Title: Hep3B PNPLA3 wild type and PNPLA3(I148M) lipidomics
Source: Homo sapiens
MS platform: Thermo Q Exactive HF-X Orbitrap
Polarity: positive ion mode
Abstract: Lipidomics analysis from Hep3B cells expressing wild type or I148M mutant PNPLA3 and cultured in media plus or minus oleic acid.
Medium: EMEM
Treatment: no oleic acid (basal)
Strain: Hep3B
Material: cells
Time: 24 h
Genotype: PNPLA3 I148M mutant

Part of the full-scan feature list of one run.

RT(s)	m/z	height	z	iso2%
587	1476.0035	9.8e5	1	-
587	1719.0604	7.3e5	-	-
587	1518.0506	6.7e5	1	-
588	597.4875	6.1e6	1	-
588	1227.7567	5.1e6	1	24
588	1244.7817	2.2e6	1	-
588	1249.7380	2.0e6	1	34
588	1761.1004	1.6e6	1	49
588	1468.0372	1.5e6	1	-
588	721.5854	1.2e6	-	-
588	369.3511	7.8e5	-	-
588	1745.0737	7.4e5	-	-
589	750.5634	3.5e6	1	11
589	214.4069	1.4e6	-	-
589	1573.0294	7.4e5	-	-
589	730.1728	6.2e5	-	-
590	1623.0485	2.4e6	1	53
590	840.5727	1.8e6	1	-
590	1619.0360	8.9e5	1	57
590	690.5046	8.5e5	-	-
590	387.2888	7.8e5	-	-
590	711.5403	4.0e6	1	-
590	1787.1183	2.8e6	1	58
590	909.5375	9.6e5	-	-
590	924.5021	6.3e5	-	-
591	1615.0792	1.1e6	1	53
591	1770.0911	8.5e5	1	64
591	730.4401	7.0e5	-	-
591	1486.0806	6.5e5	-	-
592	838.5574	7.4e5	-	-
593	907.5304	6.5e6	1	-
593	923.4968	1.2e6	-	-
593	800.5901	1.1e6	-	-
593	1641.0942	9.3e5	1	-
594	764.5211	8.2e6	1	-
594	742.5375	2.8e6	-	-
594	762.6717	9.3e5	-	-
594	911.5657	9.2e5	-	-
594	1793.0757	7.0e5	-	-
594	1790.1250	6.7e5	-	-
